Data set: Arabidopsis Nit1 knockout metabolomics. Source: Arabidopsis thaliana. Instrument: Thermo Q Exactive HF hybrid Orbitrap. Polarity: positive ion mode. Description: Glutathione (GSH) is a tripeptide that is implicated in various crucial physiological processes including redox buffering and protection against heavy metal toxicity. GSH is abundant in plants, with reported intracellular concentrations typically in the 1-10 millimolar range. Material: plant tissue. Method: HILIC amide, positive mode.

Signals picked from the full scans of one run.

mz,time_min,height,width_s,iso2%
231.1705,7.79,1.2e6,3,-
245.0060,7.79,9.5e5,3,-
124.0391,7.80,6.8e5,2,-
220.1182,7.81,1.2e6,2,-
337.0899,7.81,1.2e6,2,-
187.1079,7.81,8.9e5,2,-
321.1160,7.81,1.4e6,3,-
382.1725,7.82,1.0e6,2,-
67.5228,7.83,1.1e6,3,-
323.1638,7.83,8.6e5,3,-
292.0795,7.83,6.9e5,3,-
67.5240,7.83,6.3e5,3,-
308.0534,7.83,5.8e5,3,-
158.0272,7.84,5.1e6,17,-
141.0005,7.84,2.0e6,22,-
437.1494,7.84,1.4e6,3,-
214.1020,7.84,8.8e5,39,-
259.1478,7.84,6.5e5,19,-
235.1113,7.84,5.7e5,3,-
77.0390,7.84,5.6e5,18,-
261.1084,7.85,1.2e6,3,-
102.1279,7.85,1.1e6,6,-
292.1329,7.86,4.9e6,2,3
147.0669,7.86,1.7e6,50,-
169.0973,7.86,1.5e6,7,-
314.1826,7.86,1.1e6,3,-
222.1161,7.87,2.7e6,3,5
355.1140,7.88,1.0e6,3,-
464.2873,7.88,2.3e6,3,6
484.1430,7.88,8.3e5,3,-
300.1082,7.88,7.3e5,2,-
74.0965,7.89,4.4e6,2,-
163.1330,7.89,2.2e6,10,-
244.1659,7.89,1.0e6,2,-
292.2023,7.90,1.9e6,3,-
200.1032,7.90,9.0e5,2,-
220.1182,7.91,1.6e6,2,-
204.0869,7.91,9.9e5,3,-
130.0500,7.92,3.4e6,15,-
230.1026,7.92,2.3e6,2,-
134.0813,7.92,1.5e6,2,-
102.1279,7.92,1.1e6,10,-
233.1862,7.92,8.4e5,14,-
529.2220,7.92,6.4e5,2,-
180.0691,7.92,1.2e6,3,-
321.1160,7.92,6.3e5,2,-
161.0922,7.93,4.0e6,4,-
74.0965,7.93,4.0e6,4,-
234.1088,7.93,1.1e6,3,-
132.0479,7.93,1.0e6,3,-
173.0517,7.94,5.7e5,2,-
269.1842,7.95,4.5e6,2,-
189.1236,7.96,3.8e6,3,-
136.0927,7.96,2.3e6,3,-
323.1241,7.96,1.6e6,3,-
258.1452,7.96,8.5e5,3,-
252.1444,7.96,4.3e6,3,-
144.0657,7.97,2.3e6,3,-
86.0602,7.97,1.6e6,3,-
303.1377,7.97,1.3e6,2,-
206.0848,7.97,8.5e5,3,-
286.1764,7.97,7.3e5,3,-
91.0521,7.97,7.0e5,3,-
235.1114,7.97,6.9e5,3,-
116.0707,7.98,2.7e6,9,-
300.1292,7.98,2.1e6,3,-
118.0652,7.98,1.8e6,6,-
184.0736,7.98,7.7e5,4,-
365.1822,7.98,6.8e5,3,-
249.0374,7.99,4.6e6,4,8
332.1456,7.99,3.4e6,2,-
304.1772,7.99,3.1e6,2,-
648.1423,7.99,2.7e6,4,14
185.1762,7.99,1.3e6,2,-
265.0678,7.99,1.3e6,3,-
337.1399,7.99,1.0e6,2,-
158.1653,7.99,9.6e5,2,-
188.1283,7.99,8.9e5,5,-
102.0551,7.99,8.1e5,8,-
351.1267,7.99,6.1e5,2,-
118.0864,8.00,3.6e6,25,-
129.1023,8.00,1.6e6,12,-
198.0876,8.00,1.4e6,2,-
170.1177,8.00,1.1e6,10,-
156.1133,8.00,8.6e5,28,-
357.2138,8.00,7.7e5,2,-
92.0370,8.00,6.4e5,2,-
74.0965,8.01,4.0e6,3,-
129.1023,8.03,1.8e6,2,-
74.0965,8.03,4.2e6,3,-
275.1241,8.03,2.2e6,2,-
131.1293,8.03,1.3e6,7,-
102.0551,8.03,9.4e5,4,-
72.0809,8.03,8.9e5,20,-
199.0481,8.03,8.3e5,3,-
118.0653,8.04,1.8e6,3,-
266.1601,8.04,1.5e6,6,-
183.0742,8.04,1.3e6,4,-
302.1449,8.05,3.3e6,3,3
330.1762,8.05,2.3e6,3,-
374.1661,8.05,1.8e6,3,-
148.0969,8.05,1.7e6,3,-
205.1185,8.05,1.5e6,3,-
144.0657,8.05,1.2e6,4,16
285.1183,8.05,1.1e6,3,-
123.0653,8.05,9.6e5,3,-
265.1219,8.05,7.0e5,3,-
122.0813,8.05,5.9e5,3,-
408.0996,8.06,1.8e6,3,10
429.0291,8.06,2.4e6,3,12
212.0226,8.06,8.0e5,2,-
312.1305,8.06,6.3e5,2,-
258.1186,8.07,2.7e6,3,-
286.1499,8.07,9.6e5,2,-
223.0814,8.07,9.4e5,2,-
233.1862,8.07,6.0e5,7,-
351.1266,8.07,5.8e5,3,-
192.0690,8.08,3.2e6,3,4
191.1028,8.08,2.6e6,3,-
146.0812,8.08,2.1e6,3,-
395.1930,8.08,1.4e6,3,-
233.0923,8.09,3.3e6,5,-
879.8799,8.09,9.5e5,4,-
879.6796,8.09,8.7e5,2,-
880.2809,8.09,5.7e5,3,-
880.0810,8.10,8.1e5,4,-
83.0605,8.10,5.9e5,3,-
429.1332,8.10,5.5e5,3,-
134.0973,8.11,1.9e6,3,-
159.0765,8.11,1.2e6,3,-
189.1235,8.12,2.4e6,3,-
404.1768,8.12,9.9e5,3,-
112.0871,8.12,6.6e5,4,-
84.0445,8.12,2.2e6,5,-
197.0898,8.12,1.5e6,3,-
287.0698,8.12,1.5e6,3,-
213.0639,8.12,1.4e6,3,-
200.1761,8.12,6.1e5,2,-
214.0992,8.12,6.0e5,4,-
70.0653,8.12,5.7e5,3,-
249.0373,8.13,4.4e6,5,-
217.1186,8.13,1.8e6,2,-
280.0852,8.13,1.4e6,2,-
142.0476,8.13,1.0e6,3,-
330.1397,8.13,1.0e6,3,-
268.0818,8.13,6.6e5,11,-
248.0321,8.14,2.4e6,3,-
210.0963,8.14,1.2e6,3,-
329.1347,8.14,9.9e5,2,-
164.0918,8.14,8.3e5,3,-
162.0949,8.14,7.9e5,3,-
232.0583,8.14,7.6e5,3,-
258.1105,8.14,5.8e5,6,-
187.1079,8.15,1.7e6,3,-
84.0445,8.15,1.7e6,2,-
90.0551,8.15,2.6e6,2,-
221.0958,8.15,1.0e6,3,-
177.0871,8.15,8.2e5,4,-
243.0744,8.15,8.0e5,3,-
230.0824,8.15,7.4e5,4,-
227.1005,8.15,7.1e5,3,-
564.1983,8.16,1.1e6,3,12
246.0562,8.16,6.3e5,4,-
173.0923,8.17,4.3e6,2,-
118.0864,8.17,3.2e6,6,-
203.1141,8.17,2.5e6,3,17
293.0846,8.17,1.2e6,3,-
219.0978,8.17,1.1e6,5,-
229.0322,8.17,9.3e5,2,-
245.0061,8.17,7.8e5,2,-
309.0587,8.17,6.2e5,3,-
184.0720,8.18,4.5e6,3,-
286.0925,8.18,2.9e6,5,-
175.1191,8.18,2.8e6,6,-
244.0947,8.18,2.7e6,2,-
147.0765,8.18,2.6e6,7,-
233.1132,8.18,2.1e6,5,-
193.0821,8.18,6.3e5,6,-
335.0952,8.18,6.2e5,6,-
351.0691,8.18,5.9e5,6,-
305.0273,8.18,5.7e5,3,-
156.0769,8.18,5.6e5,6,-
131.1293,8.18,2.2e6,4,-
365.1059,8.19,1.2e6,4,-
381.0799,8.19,6.6e5,4,-
247.1291,8.20,8.6e5,2,-
165.0872,8.20,8.3e5,5,-
214.0993,8.21,5.8e5,8,-
233.1862,8.21,6.0e5,6,-
90.0551,8.22,2.4e6,11,-
132.0479,8.22,1.1e6,32,-
161.0922,8.22,9.6e5,3,-
502.2624,8.22,7.4e5,2,-
74.0965,8.23,4.1e6,6,-
518.1188,8.23,5.5e5,5,-
278.0638,8.24,1.9e6,3,-
294.0378,8.24,1.4e6,3,4
73.0289,8.24,5.7e5,4,-
118.0653,8.25,2.0e6,14,-
64.0201,8.25,1.3e6,3,-
